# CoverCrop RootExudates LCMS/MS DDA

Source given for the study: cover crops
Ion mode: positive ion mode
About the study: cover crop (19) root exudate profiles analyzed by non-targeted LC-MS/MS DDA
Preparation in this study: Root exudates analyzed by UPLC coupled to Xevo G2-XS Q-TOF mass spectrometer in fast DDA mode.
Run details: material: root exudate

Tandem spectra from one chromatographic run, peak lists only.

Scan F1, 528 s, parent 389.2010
109.099; 23 | 123.086; 46 | 146.105; 28 | 179.106; 22 | 180.072; 35 | 203.104; 100 | 213.059; 23 | 228.088; 37 | 231.118; 25 | 239.136; 38
251.133; 50 | 261.162; 23 | 315.090; 34 | 331.185; 34 | 347.117; 23 | 348.233; 49 | 349.170; 32 | 349.237; 36 | 361.144; 65 | 371.197; 25
371.213; 61 | 371.264; 25

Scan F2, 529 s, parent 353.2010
82.045; 40 | 101.064; 35 | 116.986; 34 | 125.093; 28 | 133.070; 27 | 151.035; 27 | 155.113; 28 | 158.056; 27 | 159.070; 100 | 165.091; 66
200.159; 62 | 205.194; 51 | 211.060; 31 | 212.157; 48 | 237.117; 34 | 242.089; 78 | 261.052; 28 | 294.226; 28 | 308.212; 28 | 335.174; 37
335.272; 34 | 336.203; 49

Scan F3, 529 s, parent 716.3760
134.046; 85 | 160.074; 60 | 200.165; 42 | 229.044; 68 | 265.105; 42 | 276.133; 45 | 279.200; 42 | 299.153; 35 | 312.747; 50 | 385.196; 40
417.221; 52 | 435.124; 68 | 441.208; 90 | 468.789; 70 | 471.176; 55 | 551.195; 43 | 554.205; 40 | 638.491; 87 | 687.394; 67 | 689.015; 100
699.282; 40 | 699.985; 95

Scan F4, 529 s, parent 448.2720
130.068; 5 | 137.137; 4 | 158.068; 5 | 160.081; 3 | 185.068; 3 | 247.138; 34 | 249.127; 7 | 322.862; 3 | 329.223; 4 | 336.114; 4
360.280; 4 | 366.226; 100 | 367.223; 13 | 367.237; 6 | 389.234; 4 | 403.208; 3 | 403.264; 3 | 408.278; 5 | 409.204; 4 | 431.142; 5
432.159; 3 | 448.268; 15

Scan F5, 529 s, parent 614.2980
105.076; 71 | 119.054; 51 | 121.071; 55 | 215.081; 58 | 227.089; 46 | 271.140; 50 | 276.148; 67 | 283.220; 60 | 283.332; 55 | 358.151; 48
432.122; 64 | 453.059; 48 | 484.588; 51 | 490.921; 48 | 497.326; 88 | 502.306; 50 | 523.294; 48 | 526.379; 46 | 555.267; 100 | 574.243; 48
592.823; 46 | 596.300; 85

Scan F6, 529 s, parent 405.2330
95.086; 33 | 181.069; 14 | 184.132; 13 | 185.054; 14 | 214.088; 18 | 225.972; 12 | 263.184; 19 | 279.098; 13 | 279.222; 16 | 284.098; 14
301.230; 15 | 317.249; 100 | 319.234; 14 | 320.239; 23 | 332.176; 25 | 343.248; 33 | 343.264; 20 | 344.270; 12 | 361.255; 13 | 387.245; 37
388.251; 17 | 388.264; 15

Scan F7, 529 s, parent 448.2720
119.095; 13 | 132.101; 8 | 146.096; 7 | 179.106; 14 | 193.106; 15 | 211.029; 6 | 232.121; 7 | 293.184; 20 | 320.201; 7 | 366.223; 100
367.230; 15 | 369.176; 15 | 384.263; 7 | 384.372; 9 | 389.261; 8 | 398.145; 7 | 402.277; 7 | 417.747; 7 | 420.258; 9 | 430.277; 6
438.779; 9 | 448.267; 50

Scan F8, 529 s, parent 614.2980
89.057; 32 | 89.067; 29 | 105.075; 27 | 117.097; 27 | 160.072; 59 | 160.083; 49 | 191.113; 33 | 226.072; 100 | 251.087; 33 | 259.091; 52
275.166; 29 | 321.107; 48 | 407.145; 36 | 410.187; 32 | 473.718; 65 | 477.040; 28 | 479.380; 28 | 503.235; 41 | 530.764; 28 | 548.271; 40
554.170; 29 | 570.370; 28

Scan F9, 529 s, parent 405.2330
119.095; 20 | 135.113; 19 | 139.107; 21 | 148.125; 25 | 151.114; 22 | 154.045; 20 | 166.094; 25 | 167.086; 22 | 193.128; 32 | 213.136; 50
219.094; 25 | 241.114; 39 | 250.117; 40 | 253.147; 19 | 277.225; 68 | 317.242; 80 | 317.258; 38 | 318.245; 25 | 343.265; 44 | 359.255; 25
365.201; 30 | 387.251; 100

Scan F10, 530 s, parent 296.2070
65.044; 36 | 67.048; 26 | 79.053; 26 | 81.073; 51 | 95.045; 29 | 105.068; 29 | 107.082; 50 | 116.021; 42 | 133.103; 56 | 140.918; 29
147.131; 56 | 149.142; 33 | 159.090; 56 | 203.092; 36 | 209.101; 100 | 220.130; 35 | 224.150; 29 | 226.162; 31 | 236.231; 29 | 253.137; 33
268.200; 32 | 294.142; 33

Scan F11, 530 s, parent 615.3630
85.065; 41 | 105.077; 32 | 117.106; 40 | 130.061; 35 | 131.089; 32 | 202.097; 44 | 240.238; 32 | 251.120; 32 | 270.147; 32 | 280.099; 55
318.203; 35 | 361.201; 37 | 370.144; 100 | 398.691; 36 | 411.057; 45 | 433.288; 33 | 485.296; 52 | 486.174; 48 | 560.228; 37 | 586.868; 33
597.368; 53 | 598.313; 33

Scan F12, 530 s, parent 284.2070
109.103; 53 | 118.066; 63 | 123.045; 49 | 123.123; 100 | 158.100; 53 | 163.151; 57 | 170.057; 53 | 173.869; 49 | 176.110; 84 | 181.072; 51
184.115; 53 | 185.120; 51 | 187.110; 51 | 187.953; 76 | 197.067; 51 | 199.135; 84 | 227.075; 59 | 229.117; 59 | 243.187; 51 | 261.170; 55
266.199; 90 | 269.222; 84

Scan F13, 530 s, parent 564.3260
149.095; 58 | 173.144; 56 | 206.047; 56 | 207.075; 56 | 209.164; 56 | 273.202; 62 | 367.242; 87 | 370.190; 58 | 386.327; 73 | 437.848; 62
439.312; 56 | 469.901; 78 | 480.147; 84 | 504.256; 80 | 505.328; 56 | 506.326; 84 | 513.312; 78 | 521.271; 58 | 533.311; 100 | 546.184; 69
547.245; 91 | 556.764; 64

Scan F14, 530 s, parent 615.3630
127.040; 39 | 145.069; 51 | 177.092; 75 | 207.161; 95 | 208.155; 44 | 215.172; 43 | 316.175; 61 | 318.293; 92 | 357.185; 41 | 390.198; 52
395.166; 100 | 396.190; 43 | 416.290; 43 | 418.259; 41 | 432.262; 57 | 434.695; 67 | 469.158; 75 | 485.745; 48 | 488.168; 43 | 522.260; 41
585.226; 61 | 609.530; 95

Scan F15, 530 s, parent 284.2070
104.040; 63 | 123.079; 34 | 128.010; 36 | 156.087; 42 | 160.986; 73 | 165.063; 46 | 173.865; 39 | 181.011; 42 | 185.114; 44 | 185.122; 74
191.040; 54 | 199.135; 94 | 212.110; 54 | 213.163; 100 | 226.066; 42 | 227.171; 69 | 240.101; 67 | 244.137; 42 | 250.062; 43 | 251.071; 43
266.189; 54 | 270.100; 40

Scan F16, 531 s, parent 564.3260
199.172; 46 | 247.064; 75 | 265.111; 73 | 270.218; 44 | 280.163; 38 | 289.209; 38 | 319.148; 68 | 335.091; 40 | 364.138; 40 | 373.118; 87
381.047; 44 | 409.196; 59 | 421.243; 43 | 424.110; 44 | 427.094; 52 | 431.227; 46 | 441.814; 100 | 459.060; 38 | 477.246; 40 | 501.143; 40
511.363; 65 | 545.978; 54

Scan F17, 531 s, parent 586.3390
183.075; 6 | 223.177; 7 | 248.127; 10 | 317.777; 9 | 388.238; 13 | 393.183; 9 | 403.089; 7 | 423.165; 9 | 448.876; 6 | 449.163; 7
480.249; 11 | 482.075; 7 | 487.288; 16 | 501.247; 10 | 514.099; 10 | 517.602; 6 | 520.733; 6 | 525.096; 6 | 534.180; 7 | 556.194; 6
578.266; 10 | 586.348; 100

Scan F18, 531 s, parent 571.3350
201.063; 30 | 216.101; 28 | 248.982; 79 | 249.173; 53 | 264.067; 28 | 295.145; 29 | 316.141; 33 | 334.260; 49 | 359.266; 33 | 388.160; 100
392.227; 41 | 394.765; 29 | 399.234; 62 | 402.107; 30 | 426.029; 42 | 457.264; 29 | 459.202; 41 | 490.686; 45 | 495.219; 33 | 529.287; 55
545.276; 33 | 553.283; 38

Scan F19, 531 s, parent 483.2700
80.056; 41 | 107.089; 40 | 113.107; 37 | 132.088; 53 | 177.113; 92 | 180.057; 100 | 209.097; 44 | 222.165; 89 | 234.804; 34 | 276.177; 44
321.744; 38 | 340.270; 38 | 378.138; 42 | 407.215; 37 | 423.250; 44 | 442.180; 38 | 448.246; 37 | 465.233; 51 | 465.292; 34 | 465.311; 58
466.096; 49 | 468.165; 48

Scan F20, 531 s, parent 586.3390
133.090; 47 | 139.112; 35 | 155.112; 62 | 195.085; 37 | 202.062; 34 | 223.179; 70 | 233.161; 72 | 239.265; 39 | 249.183; 37 | 262.138; 34
276.157; 47 | 353.205; 34 | 356.056; 68 | 362.253; 38 | 367.118; 41 | 385.186; 38 | 403.150; 38 | 435.282; 58 | 475.210; 45 | 524.223; 38
528.756; 100 | 547.166; 39

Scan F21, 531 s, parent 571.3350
91.092; 16 | 171.084; 18 | 191.092; 21 | 291.123; 30 | 296.165; 16 | 299.121; 16 | 331.979; 22 | 334.131; 21 | 338.778; 22 | 345.157; 20
372.301; 17 | 392.212; 24 | 392.229; 100 | 411.160; 25 | 431.342; 24 | 483.365; 23 | 484.363; 16 | 499.196; 17 | 509.279; 33 | 510.275; 23
527.391; 16 | 536.154; 17

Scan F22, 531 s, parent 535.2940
84.083; 27 | 85.028; 23 | 145.055; 20 | 169.054; 34 | 193.092; 44 | 207.099; 23 | 223.134; 20 | 244.134; 29 | 271.110; 24 | 274.178; 24
291.153; 24 | 365.199; 23 | 367.127; 44 | 394.220; 27 | 410.243; 41 | 412.305; 27 | 427.301; 23 | 453.090; 30 | 453.215; 100 | 474.367; 33
493.230; 25 | 535.291; 76

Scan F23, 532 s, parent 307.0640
91.058; 62 | 108.043; 58 | 122.114; 100 | 133.099; 81 | 137.094; 48 | 153.963; 44 | 163.069; 87 | 163.082; 75 | 181.056; 48 | 184.897; 83
187.104; 48 | 205.084; 46 | 221.131; 88 | 222.133; 42 | 225.074; 42 | 234.115; 50 | 244.078; 42 | 246.117; 63 | 249.157; 54 | 250.162; 42
272.217; 48 | 279.200; 48

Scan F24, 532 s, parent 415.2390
85.042; 16 | 153.138; 13 | 179.152; 32 | 181.093; 13 | 185.096; 10 | 211.098; 11 | 214.138; 13 | 247.147; 10 | 261.227; 11 | 263.166; 31
265.121; 16 | 277.114; 25 | 277.206; 11 | 291.162; 15 | 293.209; 10 | 334.849; 14 | 350.185; 26 | 355.207; 12 | 357.234; 12 | 369.243; 17
397.272; 11 | 415.239; 100

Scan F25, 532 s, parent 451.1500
117.057; 27 | 119.089; 37 | 123.123; 32 | 160.084; 31 | 175.080; 26 | 192.071; 56 | 249.114; 43 | 253.980; 37 | 254.053; 38 | 256.113; 30
267.077; 27 | 268.218; 36 | 295.131; 36 | 309.110; 27 | 311.167; 64 | 332.870; 31 | 337.112; 26 | 343.148; 69 | 367.153; 30 | 410.203; 38
417.084; 36 | 433.168; 100

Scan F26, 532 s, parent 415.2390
74.004; 24 | 128.006; 24 | 132.076; 21 | 149.141; 45 | 152.105; 20 | 177.174; 23 | 191.156; 20 | 223.161; 59 | 231.136; 57 | 245.147; 29
249.144; 21 | 251.142; 33 | 274.145; 20 | 277.147; 54 | 283.147; 34 | 295.123; 80 | 299.714; 28 | 319.145; 24 | 334.848; 29 | 369.165; 24
374.232; 24 | 415.240; 100

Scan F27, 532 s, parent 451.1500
81.071; 36 | 111.050; 100 | 147.117; 36 | 160.089; 90 | 181.089; 43 | 205.107; 36 | 207.091; 36 | 255.104; 87 | 259.127; 51 | 302.160; 42
307.149; 36 | 321.100; 39 | 337.118; 39 | 348.208; 46 | 352.177; 36 | 353.104; 43 | 365.138; 43 | 365.171; 42 | 365.191; 57 | 366.782; 36
369.144; 54 | 433.157; 97

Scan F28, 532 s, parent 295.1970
69.068; 29 | 82.073; 55 | 95.084; 40 | 109.075; 38 | 109.102; 31 | 115.073; 35 | 119.096; 31 | 121.101; 35 | 144.084; 29 | 145.105; 74
147.128; 38 | 149.138; 100 | 170.083; 29 | 185.130; 62 | 187.148; 31 | 193.093; 31 | 217.099; 35 | 233.156; 37 | 238.116; 32 | 251.084; 37
255.166; 33 | 277.220; 31

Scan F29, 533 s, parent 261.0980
65.045; 18 | 91.054; 100 | 115.063; 36 | 134.110; 18 | 141.069; 47 | 142.081; 19 | 146.067; 26 | 147.115; 22 | 159.095; 32 | 161.098; 23
165.088; 82 | 168.026; 18 | 192.995; 20 | 205.112; 25 | 228.093; 54 | 228.105; 47 | 229.096; 25 | 244.218; 18 | 245.118; 25 | 246.103; 27
247.109; 23 | 247.139; 18

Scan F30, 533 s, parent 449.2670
111.051; 15 | 130.066; 16 | 151.061; 16 | 167.088; 16 | 215.110; 36 | 248.146; 24 | 312.183; 25 | 315.944; 15 | 351.269; 28 | 361.284; 29
362.169; 23 | 365.188; 18 | 367.142; 74 | 367.173; 18 | 367.213; 16 | 367.231; 59 | 389.279; 21 | 391.235; 20 | 403.319; 28 | 431.276; 21
432.283; 16 | 449.270; 100

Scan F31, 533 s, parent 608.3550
156.150; 58 | 160.067; 43 | 179.104; 51 | 186.076; 45 | 215.152; 49 | 282.178; 75 | 296.957; 55 | 347.214; 98 | 363.170; 51 | 408.911; 100
412.226; 47 | 421.170; 60 | 450.054; 49 | 478.257; 62 | 512.658; 45 | 514.560; 47 | 526.329; 45 | 555.276; 43 | 562.262; 45 | 572.320; 45
579.206; 49 | 591.385; 47

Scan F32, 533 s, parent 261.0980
90.042; 31 | 103.048; 26 | 109.101; 25 | 115.061; 30 | 119.086; 39 | 129.066; 52 | 131.048; 26 | 133.106; 44 | 165.074; 37 | 169.104; 75
170.058; 44 | 170.067; 27 | 191.083; 25 | 203.180; 25 | 206.105; 27 | 207.109; 44 | 218.090; 29 | 219.110; 25 | 228.097; 100 | 239.088; 32
243.127; 53 | 246.139; 47

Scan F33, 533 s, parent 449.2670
84.087; 66 | 217.119; 41 | 225.122; 33 | 245.149; 32 | 248.154; 31 | 262.113; 28 | 281.137; 27 | 293.115; 55 | 302.213; 29 | 307.190; 26
321.206; 29 | 335.244; 32 | 346.272; 29 | 360.094; 32 | 361.269; 38 | 366.226; 29 | 367.150; 37 | 367.165; 33 | 367.212; 37 | 367.224; 36
391.210; 36 | 434.187; 100

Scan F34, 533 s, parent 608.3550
103.055; 7 | 252.125; 10 | 271.174; 7 | 295.098; 16 | 327.182; 11 | 344.163; 15 | 354.261; 15 | 379.212; 25 | 393.271; 7 | 405.184; 8
412.320; 8 | 421.143; 12 | 479.292; 8 | 479.806; 8 | 520.293; 14 | 527.282; 11 | 539.210; 7 | 564.265; 8 | 578.340; 7 | 583.133; 8
591.472; 8 | 608.346; 100

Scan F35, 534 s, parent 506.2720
170.124; 8 | 231.137; 11 | 247.185; 9 | 263.160; 14 | 278.176; 10 | 291.160; 100 | 292.160; 8 | 292.168; 16 | 300.086; 9 | 305.176; 11
319.156; 53 | 323.190; 31 | 333.169; 10 | 337.199; 9 | 351.177; 54 | 351.194; 18 | 352.191; 21 | 352.207; 13 | 359.228; 10 | 365.196; 29
365.215; 8 | 449.251; 10

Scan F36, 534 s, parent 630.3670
96.082; 38 | 125.021; 48 | 261.152; 41 | 287.154; 36 | 302.100; 41 | 319.292; 52 | 321.102; 61 | 329.149; 41 | 360.156; 72 | 369.205; 41
389.173; 38 | 441.226; 74 | 470.766; 46 | 478.226; 39 | 490.211; 49 | 511.252; 43 | 526.177; 43 | 545.254; 100 | 587.317; 57 | 601.337; 43
611.279; 59 | 612.367; 48

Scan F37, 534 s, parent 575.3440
107.064; 13 | 143.073; 9 | 169.136; 13 | 182.790; 10 | 263.126; 9 | 266.216; 10 | 273.114; 14 | 300.935; 8 | 351.174; 10 | 351.221; 13
367.145; 11 | 371.164; 10 | 391.140; 9 | 401.238; 10 | 414.207; 9 | 415.164; 14 | 426.201; 19 | 474.348; 10 | 477.217; 9 | 500.718; 15
517.187; 11 | 575.352; 100

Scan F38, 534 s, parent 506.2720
231.130; 11 | 231.144; 18 | 245.118; 10 | 259.133; 17 | 277.147; 8 | 291.158; 100 | 293.154; 9 | 305.178; 19 | 319.158; 65 | 323.189; 42
323.201; 19 | 324.196; 10 | 333.179; 8 | 337.194; 13 | 342.214; 13 | 351.165; 13 | 351.185; 76 | 365.188; 11 | 365.201; 22 | 366.213; 8
383.214; 11 | 488.468; 9

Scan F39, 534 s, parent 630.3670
119.075; 68 | 125.028; 57 | 201.061; 64 | 203.174; 66 | 268.156; 72 | 305.195; 89 | 322.093; 100 | 347.166; 79 | 361.243; 64 | 401.913; 62
442.164; 55 | 456.161; 66 | 493.710; 74 | 530.687; 53 | 539.228; 72 | 548.976; 70 | 561.238; 64 | 568.313; 53 | 572.252; 53 | 589.325; 98
612.227; 70 | 613.342; 66

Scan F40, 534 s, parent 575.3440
121.108; 35 | 139.078; 28 | 149.099; 51 | 224.100; 39 | 260.145; 32 | 265.113; 32 | 269.179; 32 | 309.175; 41 | 362.146; 100 | 364.133; 34
365.160; 28 | 373.244; 46 | 381.725; 52 | 395.194; 32 | 405.151; 37 | 413.132; 59 | 454.534; 29 | 473.956; 51 | 517.175; 32 | 545.263; 59
557.388; 29 | 558.506; 49

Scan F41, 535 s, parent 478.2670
98.037; 19 | 108.060; 17 | 109.110; 19 | 141.094; 19 | 154.098; 34 | 171.124; 22 | 224.130; 22 | 232.138; 16 | 247.179; 17 | 291.214; 18
299.129; 16 | 310.188; 21 | 310.243; 31 | 319.183; 17 | 337.275; 100 | 342.175; 19 | 381.214; 22 | 387.204; 40 | 391.208; 19 | 439.125; 19
460.229; 16 | 478.270; 35

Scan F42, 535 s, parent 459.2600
91.060; 73 | 110.071; 57 | 149.065; 100 | 183.071; 61 | 187.157; 70 | 213.163; 45 | 220.112; 54 | 263.165; 70 | 275.005; 48 | 276.219; 50
291.171; 89 | 319.226; 52 | 346.175; 62 | 355.123; 80 | 373.167; 46 | 375.121; 50 | 377.097; 52 | 419.203; 52 | 441.351; 93 | 442.210; 93
442.288; 50 | 442.322; 66

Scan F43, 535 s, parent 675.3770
133.083; 4 | 149.018; 4 | 193.128; 4 | 233.185; 9 | 288.123; 4 | 305.112; 5 | 367.148; 5 | 370.152; 4 | 393.284; 4 | 429.054; 4
439.244; 4 | 440.658; 4 | 453.282; 6 | 534.198; 8 | 541.938; 4 | 554.793; 9 | 571.929; 4 | 590.344; 4 | 591.342; 4 | 644.333; 13
654.282; 6 | 675.386; 100

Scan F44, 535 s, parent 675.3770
117.103; 100 | 233.157; 29 | 234.001; 33 | 237.088; 30 | 287.156; 30 | 339.670; 29 | 358.157; 36 | 362.174; 30 | 378.106; 36 | 383.231; 34
408.296; 46 | 431.797; 37 | 459.168; 48 | 470.179; 41 | 520.236; 73 | 540.244; 31 | 583.424; 31 | 588.188; 30 | 619.756; 52 | 633.346; 57
634.244; 30 | 652.913; 34

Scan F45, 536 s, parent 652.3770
144.108; 52 | 225.083; 77 | 293.202; 50 | 297.088; 50 | 301.084; 55 | 323.194; 59 | 328.171; 44 | 332.192; 59 | 363.139; 38 | 376.174; 56
413.111; 36 | 462.232; 39 | 492.082; 41 | 507.207; 45 | 542.751; 38 | 547.456; 100 | 570.953; 38 | 587.947; 41 | 607.382; 50 | 621.172; 38
634.331; 68 | 636.185; 38

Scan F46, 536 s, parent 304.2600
123.114; 48 | 132.090; 43 | 134.098; 35 | 135.123; 38 | 137.109; 35 | 148.115; 29 | 162.120; 27 | 162.128; 82 | 171.115; 30 | 185.077; 100
220.084; 30 | 223.108; 27 | 231.096; 27 | 242.160; 29 | 243.086; 37 | 244.168; 97 | 245.042; 30 | 249.058; 40 | 258.180; 42 | 262.193; 34
286.180; 35 | 286.190; 30

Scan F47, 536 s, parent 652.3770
130.061; 61 | 157.104; 42 | 160.084; 36 | 255.045; 53 | 282.249; 50 | 309.171; 46 | 328.057; 68 | 353.236; 39 | 357.138; 70 | 367.137; 33
372.216; 33 | 412.257; 64 | 453.341; 54 | 504.088; 42 | 544.159; 43 | 549.868; 43 | 570.270; 37 | 587.375; 37 | 590.217; 100 | 591.373; 70
593.329; 36 | 595.279; 34

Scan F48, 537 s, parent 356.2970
123.119; 17 | 144.080; 18 | 151.077; 16 | 198.134; 16 | 205.166; 100 | 220.151; 16 | 222.169; 18 | 223.094; 22 | 225.125; 16 | 233.147; 43
233.159; 49 | 240.166; 27 | 251.164; 16 | 255.860; 24 | 267.146; 21 | 268.085; 19 | 272.027; 22 | 274.249; 16 | 314.673; 26 | 315.168; 26
315.268; 18 | 327.228; 25

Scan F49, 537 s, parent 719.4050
117.090; 48 | 117.095; 47 | 133.105; 100 | 143.079; 55 | 277.219; 58 | 302.055; 48 | 359.832; 42 | 383.276; 37 | 389.245; 47 | 409.198; 45
412.055; 48 | 425.191; 52 | 451.126; 47 | 516.189; 35 | 600.199; 37 | 634.269; 43 | 634.328; 40 | 642.327; 83 | 644.808; 45 | 653.868; 48
679.331; 78 | 693.674; 63

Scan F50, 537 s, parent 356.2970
100.113; 21 | 107.086; 20 | 107.093; 32 | 123.083; 29 | 130.072; 28 | 135.088; 18 | 143.006; 20 | 185.066; 18 | 187.147; 30 | 205.159; 100
210.072; 22 | 233.141; 22 | 233.156; 41 | 234.158; 24 | 258.207; 28 | 270.145; 18 | 271.250; 20 | 293.166; 22 | 315.167; 42 | 315.194; 24
317.187; 29 | 339.120; 35

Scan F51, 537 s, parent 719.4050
59.052; 43 | 160.078; 47 | 175.137; 31 | 205.107; 28 | 257.124; 29 | 277.131; 75 | 299.132; 28 | 392.193; 41 | 424.284; 31 | 433.149; 28
436.187; 100 | 488.798; 33 | 541.918; 36 | 573.249; 38 | 574.059; 49 | 593.358; 28 | 596.940; 39 | 610.376; 32 | 633.303; 30 | 639.020; 29
660.335; 30 | 689.342; 55

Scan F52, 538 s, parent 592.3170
130.066; 9 | 243.065; 11 | 250.123; 9 | 267.145; 9 | 359.178; 10 | 360.196; 14 | 383.151; 13 | 387.183; 43 | 419.209; 67 | 420.212; 13
423.241; 20 | 429.225; 15 | 434.238; 15 | 451.232; 100 | 451.253; 24 | 452.235; 33 | 468.255; 9 | 483.266; 18 | 484.257; 9 | 484.270; 10
575.360; 14 | 592.319; 16

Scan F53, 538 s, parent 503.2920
79.051; 32 | 83.084; 33 | 163.080; 44 | 177.141; 63 | 186.125; 32 | 207.093; 32 | 220.213; 40 | 221.147; 32 | 226.231; 56 | 232.065; 49
248.172; 36 | 301.128; 33 | 304.850; 33 | 307.152; 63 | 309.255; 35 | 317.189; 59 | 327.138; 37 | 421.252; 33 | 443.239; 61 | 445.184; 51
462.271; 33 | 485.289; 100

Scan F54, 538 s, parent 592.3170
275.035; 7 | 333.969; 6 | 359.183; 17 | 387.169; 7 | 387.185; 14 | 391.201; 7 | 401.775; 7 | 419.200; 25 | 419.214; 21 | 423.233; 8
423.257; 8 | 451.237; 100 | 452.241; 34 | 455.272; 6 | 481.157; 9 | 483.254; 11 | 483.274; 7 | 515.274; 17 | 515.298; 13 | 516.293; 15
543.295; 8 | 575.305; 12

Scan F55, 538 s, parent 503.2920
112.113; 49 | 161.090; 46 | 175.153; 38 | 232.116; 38 | 233.068; 41 | 251.201; 49 | 289.149; 71 | 301.156; 64 | 333.656; 49 | 340.158; 42
344.195; 65 | 348.051; 48 | 350.050; 41 | 373.263; 100 | 390.272; 54 | 395.972; 59 | 401.232; 43 | 418.181; 46 | 422.132; 55 | 439.383; 55
444.258; 51 | 460.336; 51

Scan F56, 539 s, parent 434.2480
130.070; 7 | 173.142; 9 | 187.150; 10 | 205.161; 46 | 206.163; 9 | 233.154; 91 | 234.152; 6 | 234.164; 10 | 237.188; 10 | 247.168; 6
261.153; 17 | 262.145; 7 | 265.173; 11 | 265.185; 43 | 266.197; 9 | 275.171; 8 | 293.175; 100 | 294.178; 14 | 297.208; 34 | 325.202; 12
375.252; 6 | 416.258; 8

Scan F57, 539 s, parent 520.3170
86.095; 6 | 98.926; 3 | 104.108; 62 | 105.113; 3 | 123.082; 3 | 124.998; 3 | 151.155; 3 | 184.074; 100 | 196.119; 4 | 213.078; 4
240.096; 3 | 333.287; 4 | 337.267; 7 | 337.285; 3 | 339.226; 8 | 355.141; 3 | 407.249; 5 | 442.286; 4 | 474.315; 4 | 476.375; 3
502.325; 8 | 520.321; 11

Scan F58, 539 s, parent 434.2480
155.037; 4 | 176.036; 4 | 205.155; 16 | 205.163; 6 | 206.159; 5 | 221.111; 4 | 233.153; 66 | 233.167; 15 | 234.158; 6 | 261.147; 14
261.166; 6 | 265.181; 73 | 266.181; 10 | 289.179; 4 | 293.175; 100 | 294.170; 5 | 294.184; 5 | 297.209; 23 | 298.218; 5 | 325.203; 13
326.200; 4 | 357.230; 14

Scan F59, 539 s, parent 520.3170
104.108; 55 | 104.116; 10 | 112.094; 5 | 147.079; 5 | 160.076; 6 | 164.935; 5 | 166.124; 9 | 168.072; 5 | 173.028; 4 | 184.073; 100
289.158; 5 | 301.079; 4 | 311.065; 4 | 322.737; 5 | 335.181; 4 | 337.286; 6 | 349.300; 4 | 404.186; 5 | 422.238; 8 | 479.333; 5
502.335; 10 | 520.324; 17

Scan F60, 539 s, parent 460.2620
83.050; 58 | 123.086; 94 | 155.051; 69 | 156.048; 35 | 177.162; 37 | 188.108; 39 | 192.074; 52 | 208.069; 49 | 225.103; 56 | 248.166; 37
274.873; 51 | 285.104; 44 | 293.176; 66 | 337.128; 59 | 339.177; 44 | 361.233; 56 | 362.147; 66 | 367.267; 38 | 371.189; 100 | 389.195; 38
443.236; 51 | 452.279; 46
